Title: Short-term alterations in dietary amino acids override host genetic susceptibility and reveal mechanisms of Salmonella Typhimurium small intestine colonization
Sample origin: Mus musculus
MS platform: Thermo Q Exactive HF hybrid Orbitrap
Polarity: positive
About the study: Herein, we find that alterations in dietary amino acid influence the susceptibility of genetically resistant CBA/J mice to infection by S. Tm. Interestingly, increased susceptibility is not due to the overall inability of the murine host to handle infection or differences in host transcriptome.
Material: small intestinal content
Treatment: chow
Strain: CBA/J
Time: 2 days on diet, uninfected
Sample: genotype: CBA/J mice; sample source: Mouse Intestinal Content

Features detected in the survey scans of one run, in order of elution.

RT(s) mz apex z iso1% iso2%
148 339.1551 1.0e6 - - -
149 556.3306 3.6e5 - - -
149 218.0959 1.0e6 - - -
149 150.0915 8.4e5 - - -
150 160.1082 1.6e6 - - -
151 92.0372 7.2e5 - - -
151 243.1341 3.5e6 1 11 -
151 272.1605 4.2e5 1 14 -
151 184.1082 9.4e5 - - -
151 150.0915 1.2e6 - - -
153 92.0372 6.8e5 - - -
153 503.3150 3.3e6 1 27 -
154 144.1020 9.3e5 1 9 -
154 176.1282 4.8e5 - - -
155 74.0964 3.2e6 - - -
155 92.0372 6.2e5 - - -
155 116.1070 3.8e5 - - -
156 176.1283 7.9e5 - - -
157 488.2492 3.9e5 1 26 -
159 374.2537 4.7e5 1 22 -
159 74.0964 3.3e6 - - -
159 461.1079 7.0e5 - - -
159 226.1187 3.8e5 1 11 -
160 100.1123 5.0e5 - - -
161 74.0964 3.3e6 - - -
161 245.0956 1.2e6 - - -
161 559.3412 7.2e5 1 29 5
161 346.2224 7.0e5 - - -
161 526.1921 5.0e5 - - -
163 260.0667 4.7e5 1 15 -
163 358.2699 4.7e5 - - -
163 245.0956 1.4e6 1 11 -
163 433.1341 4.1e5 - - -
164 158.0813 4.9e5 1 10 -
164 162.0761 3.6e5 - - -
164 299.1238 6.5e5 - - -
164 296.1605 4.4e5 1 18 -
165 466.3165 5.5e5 1 29 -
165 440.2492 7.8e5 - - -
166 128.0818 8.1e5 - - -
166 486.2335 1.7e6 - - -
166 180.1020 1.4e6 1 11 -
167 125.1074 3.9e5 - - -
167 212.1031 9.1e5 1 13 -
167 536.2652 7.8e5 1 30 -
167 487.2370 4.3e5 - - -
168 195.0766 6.2e5 - - -
168 301.1183 3.7e5 - - -
168 374.2285 4.3e5 - - -
169 553.2943 7.2e5 1 35 -
170 252.1092 1.1e6 1 12 -
170 266.1135 3.8e5 - - -
170 384.1863 4.5e5 - - -
171 344.2067 7.9e5 - - -
171 227.1278 4.7e5 - - -
171 97.0762 4.2e5 - - -
171 493.2980 3.6e5 1 39 -
171 406.2071 1.7e6 - - -
171 337.1869 7.3e5 - - -
172 247.1442 8.6e5 - - -
172 152.0707 5.2e5 1 12 -
172 493.3022 4.5e5 1 32 -
172 495.2876 3.0e6 - - -
172 666.3847 3.9e5 - - -
172 771.2128 5.6e5 - - -
173 543.1611 5.4e5 1 34 -
173 123.3181 3.9e5 - - -
174 429.2344 8.9e5 1 22 -
174 496.2903 3.9e5 - - -
174 92.0372 8.3e5 - - -
175 263.1026 5.5e5 1 16 -
175 425.2394 4.1e5 - - -
176 462.1971 3.9e5 - - -
176 468.2494 1.9e6 - - -
176 528.3756 1.3e6 1 29 7
176 582.3284 7.2e5 1 39 -
176 123.0916 4.0e5 - - -
176 302.1961 1.2e6 1 22 -
177 541.3022 8.2e5 - - -
177 299.1237 4.5e5 1 23 -
177 83.0609 5.4e5 - - -
178 344.2543 1.4e6 1 20 -
178 267.1451 5.5e5 - - -
179 140.0819 7.5e5 - - -
179 151.0615 7.0e5 - - -
179 498.2604 5.9e5 - - -
179 118.0861 5.3e5 - - -
179 222.0794 3.7e5 - - -
180 516.3171 4.1e5 - - -
181 433.1340 7.0e5 1 24 -
181 283.1036 4.1e5 - - -
181 135.0917 5.7e5 - - -
182 83.0609 7.5e5 - - -
182 118.0862 5.8e5 - - -
182 469.2528 5.7e5 1 24 -
182 503.1186 9.0e5 1 29 -
182 189.0693 6.4e5 - - -
182 534.3519 3.7e5 - - -
182 561.3569 4.8e5 - - -
183 500.2841 1.0e6 1 35 -
183 217.0642 4.4e5 - - -
183 257.1131 4.2e5 - - -
183 226.1802 3.6e5 - - -
183 533.3562 6.8e5 - - -
184 533.3014 1.5e6 - - -
184 1040.6049 6.2e5 - - -
184 519.2980 6.1e5 - - -
184 500.2947 1.1e6 - - -
184 559.3408 5.5e5 1 52 34
184 291.0974 1.0e6 1 19 -
185 533.3067 1.7e6 - - -
185 534.3523 3.6e5 - - -
185 516.2809 3.6e5 - - -
185 533.2945 6.8e5 - - -
185 99.0918 4.5e5 - - -
186 1049.6202 1.1e6 - - -
186 437.1635 8.8e5 - - -
186 133.3292 1.5e6 - - -
186 1034.5935 1.2e6 - - -
187 1041.1056 4.8e5 1 35 -
187 279.1703 2.8e6 1 18 -
187 1048.6169 1.9e6 - - -
187 283.1077 1.1e6 1 22 -
187 463.2706 1.0e6 - - -
187 560.3350 4.8e5 - - -
187 1032.0913 3.9e5 - - -
187 158.1540 5.8e5 - - -
187 516.3172 5.5e5 - - -
187 483.2769 4.6e5 - - -
187 518.3054 2.1e6 - - -
187 518.2949 1.9e6 - - -
188 318.1812 2.7e6 - - -
188 423.1982 9.2e5 - - -
188 133.3308 7.4e5 - - -
188 530.2191 5.6e5 - - -
188 536.4591 5.2e5 - - -
188 133.5799 4.1e5 - - -
188 1040.1033 5.5e5 - - -
188 184.0639 2.1e6 - - -
188 782.4576 6.5e5 2 80 -
188 366.1548 3.7e5 - - -
188 532.3136 3.5e6 - - -
188 536.3246 2.7e6 1 19 -
188 439.2421 2.5e6 - - -
188 536.3344 1.2e6 - - -
188 126.0219 1.1e6 - - -
188 1030.5780 9.2e5 - - -
188 114.6190 5.7e5 - - -
188 773.9446 4.8e5 2 90 -
188 1035.5945 3.7e5 - - -
189 497.3045 9.3e5 - - -
189 91.0545 4.0e5 - - -
189 154.0975 1.7e6 - - -
190 229.1184 2.0e6 1 12 -
190 137.0459 1.3e6 1 7 -
190 533.3446 1.3e6 - - -
190 516.3171 4.3e5 - - -
190 462.2672 3.4e6 - - -
190 74.0964 2.1e6 - - -
190 496.2726 5.9e5 - - -
191 154.0975 2.1e6 1 10 -
191 744.4097 4.7e5 1 40 -
191 482.2736 1.5e6 - - -
191 1029.5748 1.3e6 - - -
192 319.1844 5.2e5 - - -
192 232.1544 1.0e6 1 14 -
192 154.0975 2.1e6 - - -
193 118.1225 5.9e5 - - -
193 170.0925 6.9e5 - - -
194 533.3067 1.5e6 - - -
194 515.2868 1.2e6 - - -
194 74.0964 2.6e6 - - -
194 547.3410 1.2e6 - - -
194 530.3152 4.1e5 1 27 -
194 154.0977 1.8e6 - - -
194 186.0597 5.7e5 - - -
195 139.0503 6.5e5 - - -
195 93.0371 3.9e5 - - -
195 74.0964 2.3e6 - - -
195 215.1028 4.1e5 - - -
195 548.3444 3.6e5 - - -
196 241.1547 5.2e5 - - -
196 300.1554 1.6e6 1 15 -
196 93.0371 3.7e5 - - -
196 104.1071 8.5e5 - - -
196 360.2127 7.5e5 - - -
196 127.0389 5.8e5 - - -
197 148.0605 7.0e5 - - -
197 115.0631 2.0e6 - - -
197 322.1148 5.2e5 - - -
197 73.0760 3.5e5 - - -
197 74.0964 3.0e6 - - -
197 104.1071 8.8e5 - - -
198 434.1703 2.4e6 1 15 -
198 297.1227 2.0e6 1 9 -
198 546.1929 1.4e6 1 21 8
198 156.1132 3.5e5 - - -
199 540.3261 1.5e6 - - -
199 94.0654 7.3e5 - - -
200 74.0964 3.5e6 1 5 -
